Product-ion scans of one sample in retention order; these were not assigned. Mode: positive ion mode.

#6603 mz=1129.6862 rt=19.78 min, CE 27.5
++++ [50-100%]: 90.977,91.949,158.965 | +++ [20-50%]: 91.955,226.952,925.718 | ++ [5-20%]: 168.180,615.414,761.682,837.270

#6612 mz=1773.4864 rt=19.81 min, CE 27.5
++++ [50-100%]: 573.490,599.506 | +++ [20-50%]: 337.274,339.291,574.493,600.512 | ++ [5-20%]: 135.117,203.180,623.504,625.524

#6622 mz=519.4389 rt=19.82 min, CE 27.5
++++ [50-100%]: 88.218,91.949,91.954,140.522 | +++ [20-50%]: 63.818,65.870,80.995,82.626,94.837

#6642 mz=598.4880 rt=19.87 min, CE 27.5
++++ [50-100%]: 81.070,91.950 | +++ [20-50%]: 67.055,75.100,95.086,107.087,109.102,187.826

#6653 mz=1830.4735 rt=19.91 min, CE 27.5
++++ [50-100%]: 901.728,951.744,952.747 | +++ [20-50%]: 621.488,902.730 | ++ [5-20%]: 599.505,647.504,671.505,977.759,978.768

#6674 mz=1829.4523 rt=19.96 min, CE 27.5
++++ [50-100%]: 339.291,599.507,600.509,626.523,647.507,899.717,925.729,926.728,951.746 | +++ [20-50%]: 340.295

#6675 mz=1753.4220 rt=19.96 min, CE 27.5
++++ [50-100%]: 499.307,503.272,575.507,597.490,599.498,600.512,676.685,875.715,901.731,951.761

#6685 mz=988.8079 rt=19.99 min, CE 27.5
++++ [50-100%]: 91.952 | +++ [20-50%]: 135.003,274.130,451.855 | ++ [5-20%]: 275.333,320.793,330.770,378.187,613.005

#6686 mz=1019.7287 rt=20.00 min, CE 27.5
++++ [50-100%]: 951.744 | +++ [20-50%]: 647.502 | ++ [5-20%]: 91.948,91.954,339.289,625.516,669.481

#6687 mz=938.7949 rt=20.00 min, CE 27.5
++++ [50-100%]: 91.950 | ++ [5-20%]: 67.918,138.030,185.184,200.844,404.441,440.539

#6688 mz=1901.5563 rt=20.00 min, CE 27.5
++++ [50-100%]: 204.136,294.695,301.049,339.290,625.523,669.694,695.071 | +++ [20-50%]: 133.101,230.386,255.773

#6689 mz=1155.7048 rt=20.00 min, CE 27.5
++++ [50-100%]: 90.977,91.952,158.965 | +++ [20-50%]: 226.953 | ++ [5-20%]: 278.972,354.809,393.966,624.910,640.968,951.754

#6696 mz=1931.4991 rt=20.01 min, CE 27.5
++++ [50-100%]: 229.615,232.048,356.449,358.481,1001.755,1812.671

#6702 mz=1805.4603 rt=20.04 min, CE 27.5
++++ [50-100%]: 951.745,952.747 | +++ [20-50%]: 647.503,875.714,925.730 | ++ [5-20%]: 648.506,669.485,876.719,901.727,926.729

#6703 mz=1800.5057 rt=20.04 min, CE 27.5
++++ [50-100%]: 203.180,339.290,575.508,625.520 | +++ [20-50%]: 133.101,269.228,313.275,597.495,599.509,626.527

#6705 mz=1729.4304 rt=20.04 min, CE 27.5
++++ [50-100%]: 875.714,876.716 | ++ [5-20%]: 595.473,597.488,598.497,619.469 | + [0-5%]: 573.490,849.703

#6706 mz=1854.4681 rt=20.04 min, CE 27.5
++++ [50-100%]: 925.729,951.742 | +++ [20-50%]: 647.500 | ++ [5-20%]: 133.101,203.179,339.292,621.491,625.523,626.524,669.492

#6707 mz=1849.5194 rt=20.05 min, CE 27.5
++++ [50-100%]: 203.180,339.290,575.510,625.524 | +++ [20-50%]: 133.102,265.252,321.191,395.487,927.741,1071.541

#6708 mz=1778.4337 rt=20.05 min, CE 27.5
++++ [50-100%]: 875.711,925.728 | ++ [5-20%]: 575.506,597.490,599.503,621.490,647.508,669.493,951.743,997.268

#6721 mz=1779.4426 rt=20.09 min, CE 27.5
++++ [50-100%]: 925.726,926.738 | +++ [20-50%]: 875.712,876.719,951.739,952.756 | ++ [5-20%]: 597.482,621.492,669.492,849.704

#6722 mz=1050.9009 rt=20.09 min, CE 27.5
++++ [50-100%]: 184.074 | +++ [20-50%]: 91.952 | ++ [5-20%]: 86.097,185.077

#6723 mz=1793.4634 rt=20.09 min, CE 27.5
++++ [50-100%]: 951.749,952.750 | +++ [20-50%]: 566.495,613.525,647.505,765.333,863.714,864.727,946.823,1539.187

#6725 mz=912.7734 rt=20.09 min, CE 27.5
++++ [50-100%]: 91.950,91.955 | +++ [20-50%]: 69.891,91.524,105.581,121.390,129.732,143.727,212.703

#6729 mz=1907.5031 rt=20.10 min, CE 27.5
++++ [50-100%]: 951.748,977.770 | +++ [20-50%]: 597.718,647.509,746.574,952.753,1003.550,1003.762,1662.594,1816.701

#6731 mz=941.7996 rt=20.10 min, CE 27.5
++++ [50-100%]: 91.948,91.954,95.086 | +++ [20-50%]: 67.054,81.070,82.983,155.195,875.336,876.586

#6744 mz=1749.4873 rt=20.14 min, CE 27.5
++++ [50-100%]: 575.505 | +++ [20-50%]: 203.181,269.227,313.275,337.277,549.489,550.496,576.514,577.524,601.528

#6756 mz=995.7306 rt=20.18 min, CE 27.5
++++ [50-100%]: 927.745 | +++ [20-50%]: 623.501 | ++ [5-20%]: 91.954,601.520,645.483,647.504 | + [0-5%]: 95.086,103.083,927.565

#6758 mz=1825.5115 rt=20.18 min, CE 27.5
++++ [50-100%]: 313.276,575.505 | +++ [20-50%]: 203.180,332.017,365.389,423.095,444.472,636.341,912.422,977.868

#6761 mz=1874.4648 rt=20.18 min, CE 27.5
++++ [50-100%]: 901.729,927.745 | +++ [20-50%]: 1260.133 | ++ [5-20%]: 132.842,155.292,170.028,176.366,187.966,411.395,1386.777

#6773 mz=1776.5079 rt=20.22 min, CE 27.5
++++ [50-100%]: 575.506 | +++ [20-50%]: 203.180,313.275,337.275,576.509 | ++ [5-20%]: 133.102,269.227,287.238,599.506,623.508

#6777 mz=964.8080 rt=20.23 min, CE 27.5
++++ [50-100%]: 91.952 | +++ [20-50%]: 286.063,549.784,601.505,615.112 | ++ [5-20%]: 101.039,176.166,512.398

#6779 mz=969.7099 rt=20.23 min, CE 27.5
++++ [50-100%]: 901.729 | ++ [5-20%]: 91.948,91.955,575.506,597.486,621.484,645.485,901.566 | + [0-5%]: 184.075,796.654

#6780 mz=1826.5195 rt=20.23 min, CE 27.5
++++ [50-100%]: 203.179,313.275,599.507,601.515,625.522,626.528,668.952,927.736,1009.727,1045.788

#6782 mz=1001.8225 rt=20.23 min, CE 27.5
++++ [50-100%]: 91.054,91.953,95.086 | +++ [20-50%]: 81.070,92.058,93.070,109.102,121.101,181.085,601.355

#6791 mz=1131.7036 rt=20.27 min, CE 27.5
++++ [50-100%]: 90.977,91.949,158.964 | +++ [20-50%]: 226.951 | ++ [5-20%]: 79.043,292.077,727.219,781.757,853.046,927.723

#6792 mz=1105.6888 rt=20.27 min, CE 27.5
++++ [50-100%]: 90.977,91.952,158.964 | +++ [20-50%]: 226.954 | ++ [5-20%]: 158.095,458.098,606.395

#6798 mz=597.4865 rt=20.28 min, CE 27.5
++++ [50-100%]: 67.055,71.086,81.071,91.952,95.086 | +++ [20-50%]: 57.071,93.070,109.103,119.087,459.030

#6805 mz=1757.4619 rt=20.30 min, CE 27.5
++++ [50-100%]: 877.727,901.729,902.731,927.744 | +++ [20-50%]: 623.505,645.489,851.709,878.732,928.747 | ++ [5-20%]: 575.505

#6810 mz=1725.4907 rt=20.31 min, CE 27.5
++++ [50-100%]: 575.506 | +++ [20-50%]: 549.489,573.491 | ++ [5-20%]: 203.180,225.043,313.276,599.506,601.525,623.509,760.923

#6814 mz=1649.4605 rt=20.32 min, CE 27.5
++++ [50-100%]: 523.474,523.663,547.472,549.490,575.507,1293.278 | +++ [20-50%]: 573.488,644.897,1150.002,1390.742

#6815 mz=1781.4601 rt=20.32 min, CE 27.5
++++ [50-100%]: 601.521,602.524 | +++ [20-50%]: 599.505,600.509 | ++ [5-20%]: 123.117,135.117,263.238,265.254,337.275,603.528

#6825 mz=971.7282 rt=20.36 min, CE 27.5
++++ [50-100%]: 903.745 | +++ [20-50%]: 623.501 | ++ [5-20%]: 91.948,91.954,95.086,263.238,599.506,601.521,621.486 | + [0-5%]: 707.096

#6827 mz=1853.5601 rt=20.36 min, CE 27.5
++++ [50-100%]: 575.507,601.517,651.533,903.748,904.743,1585.549 | +++ [20-50%]: 518.360,623.495,742.535,1197.280

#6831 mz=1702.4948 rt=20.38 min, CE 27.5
++++ [50-100%]: 575.505 | +++ [20-50%]: 549.490,573.489,576.508,599.505 | ++ [5-20%]: 263.237,547.473,574.491,600.509,601.520

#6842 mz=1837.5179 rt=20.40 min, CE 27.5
++++ [50-100%]: 904.746,953.752,954.767,955.764,980.780,981.788 | +++ [20-50%]: 624.505,903.753,905.756,979.769

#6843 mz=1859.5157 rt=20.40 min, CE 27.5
++++ [50-100%]: 927.755,928.753,953.760,954.766 | +++ [20-50%]: 623.503,877.730,1003.776 | ++ [5-20%]: 213.826,427.620,458.490

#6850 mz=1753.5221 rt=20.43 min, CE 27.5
++++ [50-100%]: 575.505,599.505,601.521 | +++ [20-50%]: 263.238,576.509,600.509,602.524 | ++ [5-20%]: 121.102,123.117,135.117

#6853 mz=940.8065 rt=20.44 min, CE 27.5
++++ [50-100%]: 91.954 | +++ [20-50%]: 87.619,91.668,112.587,126.552,772.895

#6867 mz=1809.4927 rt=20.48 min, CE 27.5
++++ [50-100%]: 927.745,953.760,954.764 | +++ [20-50%]: 877.728,903.746,928.746 | ++ [5-20%]: 623.502,671.501,878.731,904.746

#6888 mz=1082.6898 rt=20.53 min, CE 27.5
++++ [50-100%]: 90.977,91.950,158.965 | ++ [5-20%]: 629.111,860.957

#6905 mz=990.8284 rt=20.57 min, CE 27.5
++++ [50-100%]: 91.950 | +++ [20-50%]: 82.945,145.998,220.748,260.265,349.845,531.438,560.467,905.743,930.757

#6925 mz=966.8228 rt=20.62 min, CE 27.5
++++ [50-100%]: 91.953 | ++ [5-20%]: 149.846,691.836,961.391

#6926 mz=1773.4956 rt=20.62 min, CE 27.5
++++ [50-100%]: 891.734,903.749 | +++ [20-50%]: 647.504,892.746,904.745,929.763,930.763 | ++ [5-20%]: 599.501,625.526,812.908

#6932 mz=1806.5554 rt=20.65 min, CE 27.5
++++ [50-100%]: 339.290,577.520,603.536 | +++ [20-50%]: 203.180,265.253,269.228,287.238,313.274,604.539,625.522

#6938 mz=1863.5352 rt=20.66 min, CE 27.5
++++ [50-100%]: 929.759,955.774 | +++ [20-50%]: 903.743,930.764,956.787,981.793 | ++ [5-20%]: 452.934,947.841,1076.608,1170.765

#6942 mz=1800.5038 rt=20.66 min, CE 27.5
++++ [50-100%]: 353.416,483.930,719.617,891.745,929.766,930.767,1128.079 | +++ [20-50%]: 137.620,155.411,167.386

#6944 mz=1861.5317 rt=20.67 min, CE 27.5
++++ [50-100%]: 227.512,241.881,288.205,314.346,339.290,341.203,504.880,929.762,953.765,979.753

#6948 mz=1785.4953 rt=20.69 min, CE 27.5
++++ [50-100%]: 601.521,602.524,603.533,903.744,929.760 | +++ [20-50%]: 604.540,879.742,905.759 | ++ [5-20%]: 647.501,955.777

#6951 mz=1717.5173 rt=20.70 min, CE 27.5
++++ [50-100%]: 905.760 | +++ [20-50%]: 834.755 | ++ [5-20%]: 601.521,603.533,623.502,625.516,903.746,904.746,906.763 | + [0-5%]: 570.549

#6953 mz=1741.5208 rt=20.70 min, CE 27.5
++++ [50-100%]: 929.761,930.763 | ++ [5-20%]: 625.523,645.489,647.503,834.749,835.761 | + [0-5%]: 626.520,649.516

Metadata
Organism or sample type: Mus musculus
MS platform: Thermo Q Exactive Orbitrap
Sample: treatment: dimethyl fumarate; material: blood plasma; medium: high-fat diet; sample source: Plasma; chromatography: Reversed phase; Thermo Acclaim C30 (150 x 2.1mm,3um); diet: HFD
Title: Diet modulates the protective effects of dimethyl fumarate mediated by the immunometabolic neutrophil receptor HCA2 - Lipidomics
